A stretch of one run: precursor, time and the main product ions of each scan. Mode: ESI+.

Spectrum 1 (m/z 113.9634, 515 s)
abundant: [90.999 100.006 113.963]
less abundant: [81.996 92.000 93.008 93.950 100.943 104.007]

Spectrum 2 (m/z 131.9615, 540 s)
abundant: [121.966]
less abundant: [131.961]
low abundance: [121.039 121.895 123.965]

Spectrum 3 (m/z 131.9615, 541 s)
abundant: [121.966]
less abundant: [131.961]
low abundance: [107.942 112.014 123.974]

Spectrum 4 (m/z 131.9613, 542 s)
abundant: [121.965]
less abundant: [131.959]
low abundance: [89.964 102.891 103.945 117.932 122.018 122.966 125.954]

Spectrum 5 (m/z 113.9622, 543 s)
abundant: [91.002]
less abundant: [81.998 82.993 91.995 102.008 113.962]
low abundance: [85.941 96.093 104.007]

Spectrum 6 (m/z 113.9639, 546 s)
abundant: [91.002]
less abundant: [81.996 86.994 92.000 94.005 99.006 100.006 100.945 113.963]

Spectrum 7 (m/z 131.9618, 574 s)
abundant: [121.966]
less abundant: [131.961]
low abundance: [98.937 103.945 107.941 122.973]

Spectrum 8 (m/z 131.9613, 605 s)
abundant: [121.965]
less abundant: [131.961]
low abundance: [107.941 122.967 123.965]

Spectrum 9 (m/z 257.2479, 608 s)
abundant: [257.251]
less abundant: [207.064]
low abundance: [80.948 103.081 105.965 137.096 149.070 149.130 153.132 173.158 177.000 184.968 199.051 201.000 212.148 215.889 216.147 220.111]

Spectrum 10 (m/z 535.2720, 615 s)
abundant: [535.272]
low abundance: [336.158 337.104 389.173 403.185 405.214 407.212 419.221 432.201 433.210 433.256 434.243 435.247 436.257 447.222 507.275 508.282 514.257]

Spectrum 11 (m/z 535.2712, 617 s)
abundant: [535.274]
low abundance: [80.947 133.081 200.993 207.140 210.135 292.149 308.123 379.221 383.918 405.217 428.084 435.259 447.228 447.273 448.212 507.224 507.283]

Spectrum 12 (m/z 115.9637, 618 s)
abundant: [91.999]
less abundant: [82.991 83.993 101.004 104.008 105.008]
low abundance: [74.928 92.995 101.962]

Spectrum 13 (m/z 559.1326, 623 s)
abundant: [559.130]
less abundant: [291.013]
low abundance: [172.879 180.133 206.000 299.059 301.068 339.876 357.069 360.868 361.050 372.109 423.254 429.092 442.944 493.946 505.704 555.581]

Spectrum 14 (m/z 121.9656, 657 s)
abundant: [121.965]
low abundance: [80.940 103.945 108.938]

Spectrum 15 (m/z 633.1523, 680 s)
abundant: [633.149]
low abundance: [175.112 294.909 300.078 301.057 331.940 342.859 355.072 356.066 372.110 373.073 423.201 434.718 485.304 488.081 503.408 534.869 625.863]

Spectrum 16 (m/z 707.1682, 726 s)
abundant: [707.174]
low abundance: [227.047 237.979 281.052 283.054 285.011 297.077 299.055 356.073 357.075 371.107 372.101 373.105 393.157 447.122 532.822 539.067 543.505]

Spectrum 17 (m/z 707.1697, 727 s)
abundant: [707.168]
low abundance: [75.037 87.046 158.988 224.063 224.103 225.043 285.007 287.061 355.073 357.062 442.120 445.972 447.118 459.405 498.381 691.269 694.839]

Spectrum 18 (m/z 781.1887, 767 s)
abundant: [781.189]
low abundance: [207.033 229.142 268.978 286.005 299.056 356.072 371.250 372.103 374.098 429.102 446.135 447.117 458.865 479.228 617.334 778.198 779.450]

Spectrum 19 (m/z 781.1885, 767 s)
abundant: [781.192]
low abundance: [210.045 223.063 225.053 226.058 299.070 300.061 302.054 356.072 363.027 372.100 391.099 447.115 641.587 737.078 770.561 777.441 779.478]

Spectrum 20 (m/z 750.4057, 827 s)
abundant: [709.381]
less abundant: [219.097 693.342 710.382 711.382]
low abundance: [251.083 253.095 271.083 279.094 415.184 505.234 653.332 694.360 695.344 696.347 709.452 711.438 712.375]

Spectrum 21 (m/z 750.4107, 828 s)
abundant: [709.384]
less abundant: [710.385 711.375 712.387]
low abundance: [315.055 331.145 693.349]

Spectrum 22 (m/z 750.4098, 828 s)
abundant: [709.380]
less abundant: [710.386 711.381 712.381]
low abundance: [199.075 219.098 287.095 299.023 315.055 331.147 333.066 387.181 387.215 489.192 677.315 693.344 694.348 695.345]

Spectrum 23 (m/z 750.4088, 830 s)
abundant: [709.380]
less abundant: [710.384 711.383 712.383]
low abundance: [471.154 693.351 694.350 695.349]

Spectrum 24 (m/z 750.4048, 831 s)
abundant: [709.381]
less abundant: [710.384 711.380 712.385]
low abundance: [693.347 694.350]

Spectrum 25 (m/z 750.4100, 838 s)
abundant: [709.383 711.379]
less abundant: [710.386 712.382]
low abundance: [219.097 237.104 251.087 331.145 431.122 467.160 471.145 679.316 693.340 693.385 694.347 695.324 696.351 747.514]

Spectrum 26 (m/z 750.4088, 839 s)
abundant: [709.385 710.387 711.385]
less abundant: [693.344 694.344 712.388]
low abundance: [175.113 181.072 271.074 301.087 317.049 351.072 431.346 576.396 653.311 695.347 709.305 713.376]

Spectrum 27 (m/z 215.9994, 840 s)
abundant: [173.989]
less abundant: [87.979 174.955]
low abundance: [144.982 149.032 174.066 174.904 174.987 176.102 178.111 193.989 198.109 199.085 201.078 201.118 206.047 207.114 209.093]

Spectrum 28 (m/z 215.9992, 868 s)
abundant: [87.976 173.988]
less abundant: [213.139 215.998]
low abundance: [80.948 90.976 130.032 130.980 148.974 153.960 164.987 167.096 174.105 174.959 174.991 193.164 196.974 210.088]

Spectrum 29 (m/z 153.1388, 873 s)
abundant: [153.138]
low abundance: [87.975]

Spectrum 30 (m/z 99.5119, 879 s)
abundant: [97.008]
less abundant: [78.998 88.004 98.005]
low abundance: [74.935 80.001 81.995 83.997 84.989 89.003 92.954]

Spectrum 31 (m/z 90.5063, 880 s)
abundant: [88.004]
less abundant: [78.999 89.000]
low abundance: [78.000 79.997 83.996 87.005]

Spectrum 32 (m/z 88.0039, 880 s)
abundant: [85.007]
less abundant: [82.995]

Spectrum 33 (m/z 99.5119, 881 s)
abundant: [88.004 97.009]
less abundant: [78.996 83.995 89.001 98.005]
low abundance: [79.994 87.004 94.941]

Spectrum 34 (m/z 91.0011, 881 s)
abundant: [88.004]
less abundant: [78.998 89.002]
low abundance: [79.996 83.995]

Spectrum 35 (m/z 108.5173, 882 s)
abundant: [87.003]
less abundant: [77.998 80.929 81.948 85.008 96.010 98.012 98.955]
low abundance: [83.006 86.004 90.948 97.952 99.948 100.937 102.008]

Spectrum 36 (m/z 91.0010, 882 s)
abundant: [88.002]
less abundant: [78.999 79.997 89.000]
low abundance: [76.019 83.998 86.024 86.981 87.006]

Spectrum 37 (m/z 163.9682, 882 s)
abundant: [121.967 163.968]
less abundant: [119.979 131.961 140.951 150.945 158.962 159.967]
low abundance: [78.951 81.936 84.063 121.935 123.964 125.982 133.955 139.976 141.955 142.949]

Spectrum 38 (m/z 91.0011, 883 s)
abundant: [88.004]
less abundant: [89.002]
low abundance: [75.929 76.996 79.000 79.991 80.010 83.997 87.004]

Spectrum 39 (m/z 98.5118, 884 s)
abundant: [87.003 96.010]
less abundant: [88.023]
low abundance: [76.994 78.002 86.027 87.030 88.004 89.948 95.012 97.009]

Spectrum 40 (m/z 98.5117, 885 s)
abundant: [87.004 96.007]
less abundant: [77.999 88.002 97.009]
low abundance: [79.000 80.937 81.959 84.995 86.011 88.023 90.010 90.947 91.977]

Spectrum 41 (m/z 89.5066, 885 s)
abundant: [87.004]
less abundant: [77.998]
low abundance: [82.997 86.006 88.003]

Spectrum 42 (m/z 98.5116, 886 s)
abundant: [87.004]
less abundant: [86.007 88.024 96.008 97.008]
low abundance: [76.995 77.996 79.996 82.997 88.953 89.960 91.999 95.009]

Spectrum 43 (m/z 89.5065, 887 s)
abundant: [87.004]
less abundant: [77.999]
low abundance: [78.998 82.996 86.006 88.005]

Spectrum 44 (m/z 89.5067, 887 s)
abundant: [87.004]
less abundant: [77.999]
low abundance: [82.996 86.006 88.002]

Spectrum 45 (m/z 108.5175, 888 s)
abundant: [87.004]
less abundant: [96.008]
low abundance: [76.998 77.997 80.940 81.999 82.997 86.003 88.023 90.988 96.997 98.014 98.943 99.946 106.033]

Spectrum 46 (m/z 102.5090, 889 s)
abundant: [79.017 88.023]
less abundant: [97.028]
low abundance: [80.903 88.091 88.905 97.062]

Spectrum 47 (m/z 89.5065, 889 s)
abundant: [87.004]
less abundant: [77.999]
low abundance: [86.007 88.005]

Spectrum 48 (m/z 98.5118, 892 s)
abundant: [87.004 96.009]
low abundance: [77.004 77.998 86.006 88.024 90.954 91.019 95.006]

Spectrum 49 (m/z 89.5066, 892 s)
abundant: [87.004]
less abundant: [77.998]
low abundance: [86.005]

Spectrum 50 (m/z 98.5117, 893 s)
abundant: [87.003 96.009]
less abundant: [79.018]
low abundance: [77.008 77.997 82.996 85.930 88.001 88.023 88.971 91.023 95.012 97.009]

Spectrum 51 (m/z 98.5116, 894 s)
abundant: [87.005 96.009]
less abundant: [77.999 90.947]
low abundance: [77.000 82.996 87.115 88.004 88.025 89.963 90.993 95.009 97.007]

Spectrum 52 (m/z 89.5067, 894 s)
abundant: [87.004]
less abundant: [77.998]
low abundance: [82.996 86.006]

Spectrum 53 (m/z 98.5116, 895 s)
abundant: [87.003 96.009]
low abundance: [78.000 82.999 86.011 86.874 88.004 88.020 90.008 90.955 90.988 95.010]

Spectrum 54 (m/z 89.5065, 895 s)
abundant: [87.003]
less abundant: [77.998]
low abundance: [82.997 86.006]

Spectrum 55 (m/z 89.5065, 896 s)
abundant: [87.004]
less abundant: [77.999]
low abundance: [77.000 82.996 86.007]

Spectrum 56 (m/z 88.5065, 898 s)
abundant: [87.004]
less abundant: [77.999]
low abundance: [78.998 82.996 86.007]

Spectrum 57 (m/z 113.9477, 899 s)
abundant: [77.998 87.004 90.946]
less abundant: [81.938 81.996 88.005 89.002 89.935 90.997 96.012 96.999 99.948 100.942 102.015]
low abundance: [79.001 98.011 99.008 109.941]

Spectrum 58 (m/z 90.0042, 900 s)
abundant: [87.004]
less abundant: [78.000]
low abundance: [78.999 86.007 88.002]

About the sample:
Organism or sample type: Citrus sinensis
Acquired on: maXis 4G
Extract: ethanol
Material: leaf
Strain: Valencia orange
Title: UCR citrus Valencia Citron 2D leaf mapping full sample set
